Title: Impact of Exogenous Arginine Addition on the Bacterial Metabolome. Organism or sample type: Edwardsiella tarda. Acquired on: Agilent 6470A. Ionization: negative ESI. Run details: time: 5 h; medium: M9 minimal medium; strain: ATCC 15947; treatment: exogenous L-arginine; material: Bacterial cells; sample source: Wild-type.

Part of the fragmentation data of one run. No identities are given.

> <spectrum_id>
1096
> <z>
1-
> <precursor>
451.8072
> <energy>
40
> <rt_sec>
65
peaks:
99.9249, 312
218.1854, 999
349.2331, 116
352.2578, 129
395.7370, 105
431.9547, 114

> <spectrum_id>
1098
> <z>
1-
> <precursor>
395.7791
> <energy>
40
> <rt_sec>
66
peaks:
61.9068, 251
103.9192, 534
227.2007, 429
283.8008, 999
294.1382, 288
324.2124, 328

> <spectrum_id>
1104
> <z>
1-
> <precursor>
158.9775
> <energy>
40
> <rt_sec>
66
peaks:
61.9871, 45
70.9976, 69
86.9925, 154
102.9875, 360
114.9874, 82
130.9824, 999
131.9837, 46
158.9772, 59

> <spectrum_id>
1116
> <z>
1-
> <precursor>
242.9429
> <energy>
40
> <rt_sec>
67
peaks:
118.9650, 153
122.8931, 50
146.9601, 771
174.9552, 999
220.1730, 43
220.2000, 63

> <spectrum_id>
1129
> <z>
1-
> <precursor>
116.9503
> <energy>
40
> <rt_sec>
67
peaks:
99.9246, 999
100.9247, 97

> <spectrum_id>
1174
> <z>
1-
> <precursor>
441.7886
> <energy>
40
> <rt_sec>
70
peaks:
73.0885, 168
174.9553, 355
221.1832, 999
235.9795, 177
276.3472, 221
283.7996, 310

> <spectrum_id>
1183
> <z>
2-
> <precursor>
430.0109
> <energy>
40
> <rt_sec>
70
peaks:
78.9579, 999
82.9189, 42
87.2573, 44
99.9242, 48
103.5889, 43
147.4335, 47
149.9986, 46
174.9574, 44
198.4916, 42
204.7244, 45
218.4051, 104
218.4311, 365
230.8541, 61
287.7967, 52
303.4527, 62
378.9487, 45
546.6954, 52
749.7404, 50

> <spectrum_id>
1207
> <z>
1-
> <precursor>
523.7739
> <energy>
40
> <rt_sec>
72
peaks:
218.0778, 999
274.7860, 101
307.8573, 288
462.7331, 118

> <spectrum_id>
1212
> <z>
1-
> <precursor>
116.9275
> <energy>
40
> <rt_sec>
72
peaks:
99.9246, 170
100.9248, 15
116.9277, 999

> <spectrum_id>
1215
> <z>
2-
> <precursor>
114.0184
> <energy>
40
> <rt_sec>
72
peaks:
59.0127, 61
68.9946, 65
69.9977, 72
71.0126, 92
71.0490, 80
97.9300, 999
114.0187, 268
139.8713, 42
158.3762, 37
199.3235, 39
207.9431, 40
221.5472, 99
221.5715, 87

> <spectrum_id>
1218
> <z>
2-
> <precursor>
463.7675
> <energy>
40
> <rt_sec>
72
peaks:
72.2157, 215
78.9578, 264
89.6474, 213
100.9780, 198
107.1045, 179
112.4238, 210
124.2066, 226
175.5596, 196
211.9186, 252
219.9309, 374
219.9564, 999
244.9247, 212
267.2324, 416
283.8014, 724
321.4670, 258
351.7897, 297
395.7788, 243

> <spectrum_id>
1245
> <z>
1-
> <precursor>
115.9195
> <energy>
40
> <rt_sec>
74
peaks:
73.0282, 20
99.9246, 999
115.9196, 744

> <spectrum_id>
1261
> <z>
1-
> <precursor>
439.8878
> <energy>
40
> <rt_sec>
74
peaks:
87.9239, 299
95.0280, 166
103.9189, 459
108.0869, 181
112.9838, 201
223.0281, 518
235.9263, 999
297.8221, 225
300.7852, 173
369.4043, 197
389.0873, 191

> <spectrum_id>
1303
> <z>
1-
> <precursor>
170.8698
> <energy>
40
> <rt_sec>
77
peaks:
78.9578, 243
96.9683, 25
126.8799, 999
134.8640, 24
136.8620, 20

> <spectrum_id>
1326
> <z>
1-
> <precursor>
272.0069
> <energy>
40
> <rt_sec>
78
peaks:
78.9577, 598
99.9243, 34
103.9193, 51
116.9273, 43
125.8721, 59
140.0107, 436
141.8670, 56
143.8646, 42
152.9949, 175
157.8621, 74
162.8371, 40
171.0050, 33
203.8676, 85
214.0478, 999
220.1966, 159
226.8750, 75
228.8925, 74
272.0085, 147

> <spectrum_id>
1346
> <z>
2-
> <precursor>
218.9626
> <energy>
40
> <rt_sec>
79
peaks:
99.9244, 357
103.9191, 145
116.9275, 161
127.8690, 256
128.8697, 220
129.8661, 643
154.9463, 999
159.8592, 240
160.8417, 129
160.8597, 168
161.8558, 610
172.9571, 964
174.8631, 188
184.8763, 195
189.8506, 260
201.8344, 240
221.2272, 105
221.2538, 220

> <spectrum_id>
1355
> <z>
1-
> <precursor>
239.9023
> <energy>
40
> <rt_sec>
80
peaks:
76.9691, 41
78.9578, 159
94.9796, 29
103.9190, 79
134.8932, 29
160.8412, 208
163.8860, 59
165.9019, 26
166.9101, 101
181.8966, 639
182.9044, 50
183.9124, 999
184.9204, 29
195.9125, 42
201.9225, 42
219.8451, 27
221.8423, 48
239.9023, 50

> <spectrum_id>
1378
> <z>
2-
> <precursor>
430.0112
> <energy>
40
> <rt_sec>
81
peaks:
78.9577, 999
82.4568, 51
107.0159, 59
110.1750, 54
128.5817, 46
221.3202, 107
221.3463, 163
231.4262, 64
412.8246, 95
644.6013, 67
781.0583, 72

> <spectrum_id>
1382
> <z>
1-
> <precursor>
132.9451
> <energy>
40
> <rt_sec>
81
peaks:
75.0076, 108
96.9685, 85
107.0352, 88
115.9194, 999
116.9194, 110

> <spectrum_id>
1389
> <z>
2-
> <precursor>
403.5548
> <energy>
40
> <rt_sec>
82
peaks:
78.9578, 866
99.9252, 266
134.0460, 257
145.1871, 165
224.2703, 232
224.2918, 263
267.2340, 999
357.5735, 191
412.8278, 153
504.9671, 171

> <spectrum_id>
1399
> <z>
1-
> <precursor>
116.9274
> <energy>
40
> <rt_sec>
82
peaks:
99.9245, 160
100.9246, 13
116.9276, 999

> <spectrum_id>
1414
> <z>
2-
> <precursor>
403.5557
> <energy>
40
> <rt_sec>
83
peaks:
57.4508, 173
78.9578, 999
99.9247, 241
106.9986, 166
131.0451, 206
134.0457, 343
152.9939, 225
220.3699, 447
220.3958, 705
248.0263, 253
254.2362, 197
267.2330, 836
430.0404, 190

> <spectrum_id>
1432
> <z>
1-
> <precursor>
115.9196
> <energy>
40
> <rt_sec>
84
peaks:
99.9247, 999
115.9196, 575

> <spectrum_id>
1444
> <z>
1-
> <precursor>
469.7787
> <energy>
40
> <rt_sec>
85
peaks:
204.8496, 136
219.2135, 999
375.1583, 133
402.3875, 141

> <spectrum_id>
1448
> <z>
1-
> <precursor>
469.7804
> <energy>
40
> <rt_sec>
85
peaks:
61.2291, 189
85.1474, 200
149.6416, 209
203.1416, 213
203.9902, 214
219.3267, 505
219.3536, 999
283.8027, 329

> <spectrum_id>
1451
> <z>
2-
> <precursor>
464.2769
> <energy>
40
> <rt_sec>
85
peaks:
64.8613, 159
81.0462, 154
104.1782, 186
129.7570, 140
219.6667, 999
267.2321, 896
267.8061, 282
283.8007, 381
293.7173, 151
435.7415, 194
464.2790, 489

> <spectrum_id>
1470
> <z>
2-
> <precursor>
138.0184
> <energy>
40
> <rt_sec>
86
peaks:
78.9577, 337
82.6410, 204
89.6308, 212
94.9158, 679
96.0433, 211
97.8094, 176
108.3989, 172
110.8946, 927
111.0073, 555
114.3955, 188
138.0183, 996
155.9756, 194
220.9470, 999

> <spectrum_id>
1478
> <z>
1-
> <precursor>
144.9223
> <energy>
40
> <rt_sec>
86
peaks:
52.0341, 48
80.9945, 70
82.9493, 46
99.9247, 155
100.9325, 161
115.9195, 999

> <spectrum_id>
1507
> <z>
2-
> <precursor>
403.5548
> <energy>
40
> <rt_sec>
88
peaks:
78.9578, 999
99.9245, 167
134.0462, 385
218.9217, 225
218.9794, 204
224.8011, 245
267.2336, 923
346.0892, 174
650.5616, 207

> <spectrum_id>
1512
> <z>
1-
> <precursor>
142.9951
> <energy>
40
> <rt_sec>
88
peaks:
75.0075, 999
76.0111, 25
113.9254, 37
114.9874, 67
